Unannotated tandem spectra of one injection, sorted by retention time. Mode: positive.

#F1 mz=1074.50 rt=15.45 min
50-100%: m/z 416.2130; 702.3535; 1050.8988; 1051.5930; 1051.7802; 1053.5294; 1053.6530; 1055.5094; 1058.1062; 1059.5149; 1060.3871; 1061.5392; 1062.0729; 1062.5533; 1065.5906; 1067.5297; 1070.5979; 1072.7635

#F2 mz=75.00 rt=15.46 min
50-100%: m/z 59.0504
5-20%: m/z 53.0021; 53.0386; 57.0666; 58.8773; 60.0505; 60.0842; 61.0412; 69.0446; 70.0644; 72.0449; 72.0830
0-5%: m/z 55.0549; 56.0502; 65.0388; 67.0223; 67.0512; 71.0532

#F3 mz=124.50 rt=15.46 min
50-100%: m/z 58.0654; 118.0856
20-50%: m/z 59.0493; 65.0396; 73.0641
5-20%: m/z 59.0723; 60.0478; 72.0816; 77.0395; 91.0537; 93.0637; 107.0711; 108.0775; 109.0111; 109.0725; 114.0906; 121.0284; 122.0948

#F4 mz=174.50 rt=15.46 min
50-100%: m/z 135.0428; 149.0219; 158.1530
20-50%: m/z 59.0476; 73.0625; 84.9589; 89.0583; 93.0671; 120.0804; 132.0823; 135.1030; 152.1460; 158.0973; 159.0774; 162.1161; 163.1244
5-20%: m/z 121.1021; 143.0714

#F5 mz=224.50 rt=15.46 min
50-100%: m/z 149.0223; 205.1579; 214.2517
20-50%: m/z 91.0539; 93.0702; 145.1007; 159.0646; 215.2540; 220.1837; 222.1127
5-20%: m/z 121.1008; 140.9992; 147.1139; 158.0260; 165.0530; 177.0534; 206.1622; 219.1782

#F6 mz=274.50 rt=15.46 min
50-100%: m/z 149.0226
5-20%: m/z 150.0264; 205.0852; 256.2990; 257.3004
0-5%: m/z 57.0706; 81.0709; 95.0871; 121.0288; 135.1144; 201.0471; 223.1469; 250.2525; 251.1882; 266.1556; 270.2752

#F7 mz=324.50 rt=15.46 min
50-100%: m/z 279.2303; 312.3239
20-50%: m/z 277.2138; 280.2360; 295.2229; 307.2451; 314.3346
5-20%: m/z 59.0484; 98.9819; 112.8942; 173.1550; 174.9915; 251.0007; 297.2361; 305.1709; 311.2148; 317.1174; 318.2774

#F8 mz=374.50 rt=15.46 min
50-100%: m/z 358.2957
20-50%: m/z 293.1862; 302.1852; 353.2098; 359.2994
5-20%: m/z 85.0270; 149.0218; 209.1281; 268.2638; 275.1738; 292.1997; 299.2176; 351.1923; 354.2137; 355.0726; 360.3054; 367.1896; 371.3260

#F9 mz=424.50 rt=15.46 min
50-100%: m/z 414.2144
20-50%: m/z 376.2578; 415.2166
5-20%: m/z 267.1222; 377.2582; 409.1609; 409.2796; 413.2648; 416.2118; 417.2568; 421.3163
0-5%: m/z 119.0463; 393.2708; 407.2234; 411.2775; 414.3021; 418.2627; 422.3217

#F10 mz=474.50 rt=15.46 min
50-100%: m/z 429.2982
20-50%: m/z 430.3033
5-20%: m/z 177.0377; 323.2898; 341.0195; 429.0833; 431.3104; 441.3178; 445.1180; 447.3096; 465.3126
0-5%: m/z 141.0166; 369.1217; 385.3093; 430.0970; 448.3098; 453.2177; 463.2397

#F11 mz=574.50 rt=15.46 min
50-100%: m/z 553.2538
20-50%: m/z 555.2883; 559.2938; 561.3198; 563.2703; 564.3516; 565.3516; 567.3004; 571.3000
5-20%: m/z 367.3397; 551.2186; 551.3083; 554.2560; 556.4172; 557.3153; 560.3234; 563.3405; 569.1979

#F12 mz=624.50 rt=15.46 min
50-100%: m/z 355.0720; 610.1819; 611.1771; 612.1824; 613.3393; 615.3149
20-50%: m/z 356.0676; 601.3234; 605.3265; 609.2994; 614.3315; 616.4589; 621.2540
5-20%: m/z 281.0500; 377.3071; 603.3389; 615.1701; 617.3359

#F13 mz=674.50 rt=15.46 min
50-100%: m/z 280.2601; 298.2719; 651.3646; 652.3423
20-50%: m/z 429.0860; 637.1419; 653.2975; 653.3492; 655.3348; 656.3654; 656.4124; 657.2895; 659.3612; 660.3524; 661.3665; 665.3256; 668.3799; 671.3446

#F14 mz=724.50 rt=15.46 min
50-100%: m/z 337.2318; 358.2955; 398.2379; 409.1591; 425.1343; 553.2538; 701.3835; 702.3947; 704.4957; 705.4094; 706.4332; 707.3928; 710.4153; 713.3401; 715.2506; 718.3810; 720.4371; 722.4269

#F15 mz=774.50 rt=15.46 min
50-100%: m/z 414.2165
20-50%: m/z 376.2606; 398.2375; 415.2179; 769.3119
5-20%: m/z 393.2854; 399.2423; 416.2205; 752.4701; 754.4296; 757.3610; 758.2305; 759.3702; 764.3505; 765.3531; 766.3611; 767.4380; 770.3141

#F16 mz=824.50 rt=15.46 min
50-100%: m/z 415.2320; 425.1351; 553.2612; 803.4242; 805.4170; 807.0033; 809.4035; 811.3586; 811.4730; 812.5037; 813.3141; 816.4141; 817.3364; 818.3492; 818.4615; 819.3390; 819.4488; 824.4987

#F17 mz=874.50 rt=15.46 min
50-100%: m/z 702.3402; 853.4119; 855.4106; 856.4250; 860.4142; 862.4350; 865.4604; 868.4772; 869.3891; 870.5268
20-50%: m/z 830.0004; 857.4294; 858.4873; 859.5568; 860.5800; 865.5730; 866.4391; 872.4863

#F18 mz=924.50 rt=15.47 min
50-100%: m/z 416.2111; 515.2977; 553.2477; 692.3829; 900.5511; 903.3914; 905.4435; 906.5383; 919.6607; 920.8517; 922.0114; 922.5278
20-50%: m/z 120.0781; 702.3482; 907.4258; 908.2455; 914.8804; 921.5253

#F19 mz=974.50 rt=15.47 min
50-100%: m/z 416.2057; 515.2977; 902.2292; 951.2631; 953.4418; 956.4875; 957.4813; 959.9346; 960.4833; 964.3907; 964.5496; 968.6042
20-50%: m/z 477.3363; 516.2893; 692.3815; 740.3223; 952.4573; 968.4952

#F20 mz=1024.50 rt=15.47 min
50-100%: m/z 416.2147; 541.2358; 553.2647; 702.3486; 1004.9568; 1005.6391; 1008.0261; 1011.0389; 1012.6068; 1014.7866; 1015.5243; 1017.5402; 1018.8447; 1020.8128
20-50%: m/z 1007.5577; 1007.7346; 1011.5848; 1019.1023

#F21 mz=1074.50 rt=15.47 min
50-100%: m/z 416.2213; 1049.6453; 1054.0227; 1054.2883; 1054.6135; 1054.9974; 1055.2345; 1055.5587; 1057.8772; 1059.4537; 1060.4011; 1061.1249; 1064.0198; 1064.5327; 1066.9561; 1067.5593; 1069.5369; 1072.4990

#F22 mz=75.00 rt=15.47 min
50-100%: m/z 59.0492
20-50%: m/z 53.0027; 69.0440
5-20%: m/z 53.0377; 55.0552; 58.0629; 58.8706; 60.0801; 61.0320; 67.0529; 72.0796; 73.0659
0-5%: m/z 51.0224; 56.0467; 60.0479; 65.0390; 70.0652; 71.0442

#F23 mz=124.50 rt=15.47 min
50-100%: m/z 58.0637; 118.0838
20-50%: m/z 59.0480; 72.0790; 73.0634
5-20%: m/z 55.0543; 59.0712; 65.0371; 67.0532; 77.0359; 79.0516; 93.0567; 107.0737; 108.0785; 114.0909; 119.0870; 121.0275; 122.0950

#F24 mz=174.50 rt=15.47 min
50-100%: m/z 135.0425; 135.1036; 149.0232; 158.1511
20-50%: m/z 59.0481; 73.0631; 91.0530; 115.0563; 121.0265; 133.0625; 150.0247; 151.1104; 161.0810; 162.1115; 163.0361; 163.1254; 170.0966; 171.1003

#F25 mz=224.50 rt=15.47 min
50-100%: m/z 149.0202; 205.1574; 214.2499
20-50%: m/z 77.0366; 81.0690; 91.0521; 93.0675; 95.0835; 159.0635; 165.0543; 177.1267; 217.1044; 220.1809
5-20%: m/z 105.0685; 133.1002; 206.1612; 215.2536; 222.1100

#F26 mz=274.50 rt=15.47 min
50-100%: m/z 149.0224
20-50%: m/z 256.2959
5-20%: m/z 150.0251; 205.0834; 257.3024
0-5%: m/z 57.0695; 67.0545; 81.0700; 93.0700; 95.0852; 107.0830; 121.0281; 121.1010; 144.1752; 201.0465; 255.1805; 262.2516; 270.2811

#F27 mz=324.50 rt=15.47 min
50-100%: m/z 279.2314; 307.2461; 312.3287; 314.3371
20-50%: m/z 59.0485; 98.9829; 112.8937; 277.2171; 295.2260; 297.2390; 308.2578
5-20%: m/z 133.0962; 185.1143; 280.2355; 301.1396; 313.3298; 317.1136; 321.1185

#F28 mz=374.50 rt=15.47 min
50-100%: m/z 358.2962
20-50%: m/z 85.0281; 293.1869; 302.1847; 353.2101; 359.3002
5-20%: m/z 57.0689; 105.0694; 149.0222; 209.1268; 268.2632; 275.1753; 292.1997; 299.2228; 303.1884; 351.1973; 369.2605
0-5%: m/z 354.2174

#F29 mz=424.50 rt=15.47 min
50-100%: m/z 414.2133
20-50%: m/z 376.2577; 415.2170
5-20%: m/z 377.2640; 409.1620; 409.2787; 410.1599; 411.1582; 411.2905; 413.2704; 416.2142; 417.2599; 418.2640; 419.2163; 421.3109
0-5%: m/z 185.1165; 267.1194; 391.2769

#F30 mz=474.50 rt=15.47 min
50-100%: m/z 429.3015
20-50%: m/z 430.3056
5-20%: m/z 141.0183; 177.0391; 341.0180; 385.3131; 429.0893; 431.3076; 445.1198; 447.3061; 455.2198; 461.2328; 465.3203
0-5%: m/z 323.2898; 342.0200; 441.3212; 451.2173; 453.2166

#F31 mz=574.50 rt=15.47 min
50-100%: m/z 553.2498
20-50%: m/z 311.2522; 367.3333; 551.1746; 552.3391; 557.3668; 559.2554; 560.3105; 561.3101; 563.3459; 564.3577; 569.2962; 572.3048
5-20%: m/z 551.2864; 554.2714; 555.2494; 567.2922; 568.3296

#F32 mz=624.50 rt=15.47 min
50-100%: m/z 355.0690; 610.1729; 611.1829; 612.1801; 613.3301; 616.4620
20-50%: m/z 221.0822; 602.3325; 603.3193; 604.3432; 605.3262; 607.3584; 611.3349; 613.1825; 614.3290; 615.3181
5-20%: m/z 356.0624; 601.3473

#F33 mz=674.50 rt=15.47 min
50-100%: m/z 280.2648; 298.2752; 651.3667; 652.3505
20-50%: m/z 281.2674; 429.0897; 653.3363; 655.3154; 659.3389; 660.3345; 662.3882; 671.3517; 672.3834
5-20%: m/z 459.3462; 654.3466; 658.3245; 663.3599; 669.4053

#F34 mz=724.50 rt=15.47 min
50-100%: m/z 704.4243; 710.4529; 715.3564; 717.3713; 719.3599; 722.4296
20-50%: m/z 358.2950; 398.2400; 409.1619; 414.2149; 425.1380; 708.4260; 709.3749; 711.3632; 713.3455; 714.3621; 714.4572; 720.3999

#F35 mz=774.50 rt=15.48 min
50-100%: m/z 414.2175
20-50%: m/z 398.2428; 415.2200; 769.3127
5-20%: m/z 376.2616; 393.2843; 416.2127; 729.3171; 730.3345; 755.3088; 758.2313; 759.2161; 760.2261; 764.3602; 765.3602; 767.3730; 770.3181; 771.3251

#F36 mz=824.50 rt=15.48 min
50-100%: m/z 425.1372; 429.2334; 803.3630; 811.3942; 813.4440
20-50%: m/z 355.0646; 414.2103; 553.2561; 801.3991; 802.4471; 805.4055; 810.4001; 812.4414; 812.5565; 815.4613; 817.3917; 820.3405; 820.5104

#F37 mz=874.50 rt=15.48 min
50-100%: m/z 416.2080; 553.2440; 850.9666; 851.4312; 854.4077; 855.4492; 856.5022; 858.3343; 858.4976; 858.5825; 859.2792; 859.4689; 860.9590; 861.3907; 861.5700; 863.5249; 867.3426; 869.4630

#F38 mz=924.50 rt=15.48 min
50-100%: m/z 416.2142; 515.2932; 903.4025; 906.2493; 906.4678; 910.5781; 913.5068; 915.5029; 918.4641; 920.5007; 921.1167; 921.5002; 922.0062
20-50%: m/z 904.4260; 907.2487; 907.4977; 908.7849; 922.5020

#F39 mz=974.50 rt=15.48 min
50-100%: m/z 416.2151; 949.7189; 952.5141; 955.4583; 964.5425; 967.5899; 969.4985; 971.3970
20-50%: m/z 120.0831; 515.2980; 703.3512; 815.3984; 956.5903; 957.5977; 964.2094; 966.5321; 971.0699; 972.8960

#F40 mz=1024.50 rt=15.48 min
50-100%: m/z 416.2140; 702.3488; 1002.3657; 1005.5312; 1015.4150
20-50%: m/z 553.2527; 1002.7423; 1004.5798; 1008.6331; 1010.4007; 1011.9006; 1013.6707; 1014.5327; 1014.6954; 1014.9037; 1019.5881; 1020.6072; 1021.2191

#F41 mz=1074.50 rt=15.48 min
50-100%: m/z 416.2115; 702.3340; 1050.9594; 1051.5492; 1053.6375; 1054.5552; 1055.0568; 1056.2158; 1057.5872; 1060.6189; 1062.7311; 1063.8085; 1064.4851; 1067.5598; 1072.3492
20-50%: m/z 1055.4017; 1056.6483; 1063.5916

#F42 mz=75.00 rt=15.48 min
50-100%: m/z 59.0488
20-50%: m/z 69.0442
5-20%: m/z 50.0137; 53.0021; 53.0386; 55.0534; 58.0646; 60.0472; 60.0797; 61.0290; 61.0458; 65.0361; 70.0654; 72.0799
0-5%: m/z 67.0524; 68.0494

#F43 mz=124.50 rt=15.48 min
50-100%: m/z 58.0638; 118.0853
20-50%: m/z 59.0488; 59.0703; 65.0377; 73.0635
5-20%: m/z 55.0511; 67.0539; 72.0797; 77.0369; 79.0528; 91.0534; 106.0640; 108.0775; 109.0081; 119.0853; 121.0294; 122.0936

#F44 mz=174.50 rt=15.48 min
50-100%: m/z 149.0228; 158.1507
20-50%: m/z 55.0525; 73.0640; 121.0290; 133.0673; 135.0420; 135.1014; 157.0851; 158.1000; 162.1103; 163.0342; 163.1234
5-20%: m/z 84.9572; 119.0846; 149.1204; 161.0910; 167.0853

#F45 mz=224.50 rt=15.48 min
50-100%: m/z 149.0229; 205.1592; 214.2549
20-50%: m/z 159.0637; 165.0538; 207.1670; 214.0946; 217.1109; 220.1832
5-20%: m/z 93.0681; 133.0984; 158.0260; 175.1497; 177.0521; 208.1505; 219.1721; 221.1827; 222.1137

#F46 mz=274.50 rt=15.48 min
50-100%: m/z 149.0241
20-50%: m/z 256.3023
5-20%: m/z 150.0267; 205.0856; 257.3058
0-5%: m/z 57.0700; 67.0541; 81.0704; 95.0859; 119.0846; 121.0285; 135.1157; 144.1744; 185.1266; 201.0465; 265.1852; 271.1953

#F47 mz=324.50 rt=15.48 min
50-100%: m/z 279.2289; 307.2459; 312.3260
20-50%: m/z 59.0490; 173.1513; 277.2145; 280.2394; 295.2301; 297.2401; 314.3393
5-20%: m/z 98.9826; 112.8942; 131.0875; 199.1687; 293.2025; 313.3315; 315.3460; 317.1163

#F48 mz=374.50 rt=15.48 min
50-100%: m/z 358.2981
20-50%: m/z 302.1871; 353.2147; 359.3004
5-20%: m/z 85.0279; 149.0231; 209.1278; 268.2638; 275.1757; 292.2013; 293.1883; 299.2235; 303.1873; 309.2578; 351.1958; 354.2155; 355.0732; 355.2607

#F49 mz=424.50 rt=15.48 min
50-100%: m/z 414.2180
20-50%: m/z 376.2601; 415.2234
5-20%: m/z 373.2747; 377.2652; 391.2839; 409.1647; 409.2850; 413.2733; 416.2188; 417.2660; 418.2665; 421.3161
0-5%: m/z 355.2679; 410.1693; 411.2831; 413.1757; 417.2163

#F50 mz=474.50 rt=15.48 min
50-100%: m/z 429.3005
20-50%: m/z 430.3070
5-20%: m/z 141.0186; 147.0676; 177.0403; 323.2951; 341.0159; 429.0878; 431.3067; 441.3241; 445.1234; 446.1220; 447.3135; 455.2392; 459.2064; 465.3150; 466.3118; 469.3014

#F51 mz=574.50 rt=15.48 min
50-100%: m/z 553.2551
20-50%: m/z 554.2649; 555.2513; 555.3372; 557.2874; 559.3091; 561.3137; 564.3580; 565.3575; 569.2078; 571.3091
5-20%: m/z 367.3312; 533.1479; 551.2124; 556.4304; 563.3339; 566.3851; 567.2045

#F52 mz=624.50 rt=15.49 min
50-100%: m/z 355.0679; 610.1873; 611.1805
20-50%: m/z 221.0851; 281.0518; 356.0697; 357.0644; 611.3539; 612.1779; 613.1846; 613.3301; 615.3262; 616.4637
5-20%: m/z 601.3269; 607.3766; 609.3630; 615.1851; 617.3314

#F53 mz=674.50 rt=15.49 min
50-100%: m/z 280.2653; 298.2748; 429.0923; 651.3772; 652.3234; 653.3309; 657.3304
20-50%: m/z 281.2662; 341.0182; 459.3469; 553.2565; 651.2538; 655.3115; 659.3777; 661.3704; 662.4152; 663.3785; 671.3230

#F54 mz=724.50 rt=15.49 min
50-100%: m/z 337.2348; 358.2986; 376.2643; 398.2415; 409.1671; 701.3851; 703.3755; 705.4389; 708.4064; 710.4391; 711.4398; 713.3411; 715.2899; 715.4033; 717.3276; 719.3600; 720.2910; 722.4316

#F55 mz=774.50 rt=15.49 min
50-100%: m/z 414.2146
20-50%: m/z 398.2387; 415.2152; 764.3408; 769.2997
5-20%: m/z 376.2585; 393.2791; 409.1605; 416.2117; 553.2526; 729.3121; 758.2063; 760.2222; 765.3546; 767.3912; 768.4979; 770.3176; 771.3003

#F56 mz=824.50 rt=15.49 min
50-100%: m/z 425.1386; 429.2431; 702.3348; 802.4285; 807.4082; 808.4236; 809.3913; 812.4361; 815.4237; 819.5228; 821.4619; 822.4175
20-50%: m/z 414.2162; 678.4229; 801.1534; 802.3482; 804.4945; 821.9568

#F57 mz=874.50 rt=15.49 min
50-100%: m/z 429.2397; 482.1107; 852.5090; 855.4680; 861.4467; 862.4537; 864.0563; 864.5095; 865.4371; 868.4590; 868.9819; 870.4944
20-50%: m/z 416.2109; 854.4577; 855.3325; 860.6487; 863.0353; 871.4594

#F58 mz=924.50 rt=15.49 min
50-100%: m/z 136.0764; 702.3251; 901.5222; 906.5567; 907.4366; 908.4626; 914.4977; 915.4600; 916.6393; 917.4265; 918.3560; 920.3837; 921.2959; 921.4940; 922.0541; 922.5706
20-50%: m/z 676.4012; 911.4769

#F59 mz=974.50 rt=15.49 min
50-100%: m/z 120.0815; 416.2161; 944.4480; 951.8485; 952.1580; 955.3502; 958.8865; 959.7034; 960.4844; 961.1086; 965.3778; 965.4944; 966.3947; 970.4777
20-50%: m/z 970.5599

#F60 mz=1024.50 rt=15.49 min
50-100%: m/z 416.2117; 740.3041; 1009.5192; 1010.6010; 1016.6105
20-50%: m/z 136.0745; 702.3522; 998.6282; 1003.5138; 1007.8760; 1008.0733; 1008.5307; 1011.2749; 1011.5107; 1014.5083; 1019.1949; 1022.3963; 1022.5131

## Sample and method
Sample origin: Homo sapiens
Acquired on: TripleTOF 5600+
Study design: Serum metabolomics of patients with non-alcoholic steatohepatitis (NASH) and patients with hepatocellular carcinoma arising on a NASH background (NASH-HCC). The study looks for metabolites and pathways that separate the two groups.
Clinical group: NASH with hepatocellular carcinoma
Method: SWATH positive mode
Material: serum
Title: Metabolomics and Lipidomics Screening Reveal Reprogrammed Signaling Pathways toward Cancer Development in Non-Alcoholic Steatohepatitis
